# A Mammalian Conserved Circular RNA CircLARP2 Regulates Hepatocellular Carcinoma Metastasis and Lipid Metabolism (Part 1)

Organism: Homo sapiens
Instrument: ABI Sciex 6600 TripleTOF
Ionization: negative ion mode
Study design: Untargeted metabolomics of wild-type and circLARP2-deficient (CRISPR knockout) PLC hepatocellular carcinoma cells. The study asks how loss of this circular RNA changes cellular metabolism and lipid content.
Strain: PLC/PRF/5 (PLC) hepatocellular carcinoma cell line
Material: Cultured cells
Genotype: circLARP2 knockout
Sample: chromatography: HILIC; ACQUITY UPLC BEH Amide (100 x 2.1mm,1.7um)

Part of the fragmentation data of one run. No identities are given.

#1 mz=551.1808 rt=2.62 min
192.0494;67 192.0650;33 229.1331;67 233.0849;33 243.0640;33 253.2076;33 255.2374;33 273.1242;67 289.0909;33 307.1070;100
307.1242;67 455.0947;33 478.2812;33

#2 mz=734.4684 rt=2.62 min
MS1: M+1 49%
171.0981;23 185.1128;6 192.0435;6 255.2261;6 280.2387;3 281.2487;16 307.0996;3 392.2215;3 496.3206;3 506.3126;3
659.4994;3 660.4235;100 660.5138;13 661.4314;10 661.5325;3 674.4429;29 674.4794;3 675.4395;3 685.5193;3 734.4697;6

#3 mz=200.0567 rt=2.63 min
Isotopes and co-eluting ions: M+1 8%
52.0165;33 61.9910;33 66.0366;33 82.0340;100

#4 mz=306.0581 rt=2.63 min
61.9887;100

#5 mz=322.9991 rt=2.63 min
61.9899;100 78.9181;62 111.0152;10 190.9624;31

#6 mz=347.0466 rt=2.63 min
61.9876;33 74.0258;33 75.0095;67 102.9961;33 110.0226;67 124.0031;100 132.9964;33 140.0357;33 174.0218;67 175.0149;67
215.0030;100

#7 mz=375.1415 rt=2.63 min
59.0118;20 87.0108;20 92.9250;20 110.0240;40 131.0686;100 153.0345;20 171.0025;20 174.0200;20 176.0108;20 200.0585;40
242.9874;20

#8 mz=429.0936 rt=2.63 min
59.0140;33 61.9876;67 74.0089;67 75.0046;33 110.0196;33 111.0226;100 158.0604;33 171.0595;33 192.0436;67 199.0363;33
215.0009;67 215.0112;33 228.0263;33 229.0523;67 265.0388;33 271.0360;33 271.0638;100 311.1661;33 317.0657;100 347.0493;33

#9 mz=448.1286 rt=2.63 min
92.9236;10 116.0576;10 152.0297;10 158.0481;10 170.0410;10 174.0607;10 192.0475;10 204.0331;10 204.0692;100 243.0553;10

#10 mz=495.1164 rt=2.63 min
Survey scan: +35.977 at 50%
111.0182;100 152.9928;7 204.0612;13 241.2142;7 243.0728;7 271.0638;38 383.0920;20 495.1224;7

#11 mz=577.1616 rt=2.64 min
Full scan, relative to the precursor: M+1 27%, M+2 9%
74.0064;13 171.0558;8 192.0494;100 193.0555;4 289.0980;9 333.0860;5

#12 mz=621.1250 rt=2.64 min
171.0576;5 192.0494;100 281.0627;5 289.0885;5 289.1076;10 355.0685;5 377.0599;5 446.0545;5 621.1175;5

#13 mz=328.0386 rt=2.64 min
41.9981;60 61.9876;60 82.0263;20 110.0285;60 111.0197;100 126.9764;60 140.0324;40 152.0332;20 153.0328;40 200.0565;40
243.0684;20

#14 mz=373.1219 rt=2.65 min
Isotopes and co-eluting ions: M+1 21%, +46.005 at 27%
41.9953;15 59.0086;15 87.0056;44 129.0543;100 241.0659;15

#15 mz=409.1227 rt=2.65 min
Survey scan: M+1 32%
59.0140;7 72.9933;3 74.0052;3 103.0532;7 119.0496;3 129.0559;10 147.0469;31 152.9911;3 165.0522;100 192.0513;3
241.0659;3 243.0531;3 255.0825;3 283.0875;7 324.0039;3

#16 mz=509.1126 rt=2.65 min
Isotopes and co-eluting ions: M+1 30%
41.9935;9 106.9826;18 110.0240;9 111.0197;35 152.0349;18 153.0293;9 175.9959;9 176.0071;26 192.0494;9 200.0526;18
243.0640;94 245.0264;9 265.1394;9 281.2370;18 281.2511;18 284.2684;9 308.0484;100 377.0627;26 487.3026;18

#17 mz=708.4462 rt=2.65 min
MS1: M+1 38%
171.0999;38 185.1185;11 255.2329;19 480.2900;4 589.3518;6 634.4076;100 635.4060;27 635.4202;11 648.4178;20 708.4403;4

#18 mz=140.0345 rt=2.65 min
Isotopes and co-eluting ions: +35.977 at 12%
68.0140;100

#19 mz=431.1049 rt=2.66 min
59.0097;50 61.9865;50 73.9992;50 74.0101;100 110.0300;100 111.0167;100 165.0522;100 175.0094;50 192.0455;100 200.0605;100
230.0423;100 243.0619;100 329.0873;50

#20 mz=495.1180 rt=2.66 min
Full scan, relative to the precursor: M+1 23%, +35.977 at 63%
111.0227;100 112.0228;5 174.0682;5 271.0615;19 289.1029;5 383.0893;19 383.1058;5

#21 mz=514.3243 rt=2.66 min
61.9899;100 111.0182;24 192.0455;12 271.0615;24 302.1141;12 382.0285;24

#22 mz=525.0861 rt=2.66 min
41.9963;20 110.0241;20 111.0167;20 192.0378;20 192.0475;60 200.0586;40 243.0531;40 243.0619;100 327.2343;20 328.2212;20
393.0597;40

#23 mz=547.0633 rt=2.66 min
192.0455;25 243.0444;25 243.0663;50 283.2625;25 345.9926;25 346.0135;50 414.0106;25 415.0262;100

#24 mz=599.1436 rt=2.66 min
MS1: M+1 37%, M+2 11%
74.0065;11 192.0436;22 193.0458;11 243.0706;22 255.1117;11 257.0320;22 257.0410;11 289.0981;22 326.0711;22 355.0606;11
398.0845;100 399.0804;11 467.0973;22 599.1449;32

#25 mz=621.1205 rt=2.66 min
192.0436;50 243.0553;50 255.1095;50 281.0486;50 289.0981;50 346.0475;50 355.0738;100 377.0491;50 380.9718;50 398.0817;100
420.0565;50 446.0664;50 547.1021;50

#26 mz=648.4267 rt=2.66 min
171.0999;99 185.1166;37 255.2352;37 322.9930;12 479.0437;12 480.3055;25 634.3582;12 634.4113;100 648.4359;25

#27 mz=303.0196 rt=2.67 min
41.9990;38 59.0140;4 66.0366;5 82.0314;7 89.0291;4 110.0241;100 111.0182;85 122.0270;5 124.0360;4 140.0358;9
152.0315;17 153.0363;5 200.0566;21 223.1848;4 243.0597;15

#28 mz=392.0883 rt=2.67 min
61.9821;50 74.0040;100 117.9560;100 123.0489;50 192.0397;50 193.0477;50

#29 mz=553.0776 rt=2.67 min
94.9227;33 192.0436;33 254.2126;100 255.2262;33 306.2508;33 330.0184;67 330.0388;100 378.0156;33 399.0467;33 420.0306;67
421.0247;100 421.0478;67 479.2744;67 479.2990;67

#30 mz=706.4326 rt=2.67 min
171.0908;25 253.2143;25 255.2262;50 271.2327;25 434.9982;25 479.2744;25 479.2960;25 632.3743;100 632.4238;25 646.4158;25

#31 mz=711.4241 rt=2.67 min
61.9877;100 632.4097;67 637.4232;33 659.5285;33 706.4933;33

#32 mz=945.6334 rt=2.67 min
243.0597;100 687.5334;33 701.5086;33 711.4468;33 887.5389;33

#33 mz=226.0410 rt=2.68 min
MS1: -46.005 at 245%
59.0075;50 59.0161;50 61.9843;50 117.0329;100

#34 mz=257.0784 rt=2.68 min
61.9854;67 124.0265;33 152.0210;100 167.0583;33 201.8431;33 203.8243;33

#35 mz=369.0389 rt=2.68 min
59.0107;100 110.0269;100 192.0376;50 256.9552;100

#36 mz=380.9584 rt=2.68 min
59.0172;50 92.9263;50 110.0255;50 145.1362;50 190.9546;100 190.9682;100 200.0544;50 322.9979;50

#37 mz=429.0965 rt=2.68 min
41.9953;33 85.0273;33 110.0240;33 111.0226;67 215.0029;100 215.0111;33 227.9795;33 229.0586;33 235.1402;33 257.0431;33
265.0432;33 317.0656;100 317.0756;33 347.0439;67

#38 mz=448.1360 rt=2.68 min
116.0469;19 158.0515;19 170.0391;19 204.0671;100 205.0619;19 215.0008;38 258.9796;19 317.0631;19 324.0594;19 347.0360;19
395.2773;19

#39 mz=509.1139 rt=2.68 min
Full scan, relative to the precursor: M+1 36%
106.9855;25 110.0240;25 111.0196;50 175.0167;25 176.0108;25 200.0564;50 200.0684;25 204.0691;25 243.0683;100 245.0285;25
265.0501;50 281.2440;75 281.2534;25 308.0409;100 377.0679;50 509.1112;25

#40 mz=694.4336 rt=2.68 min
157.0832;50 171.1017;50 243.0573;50 255.2238;50 281.2392;50 308.0483;100 377.0570;50 620.3541;50 620.4100;50
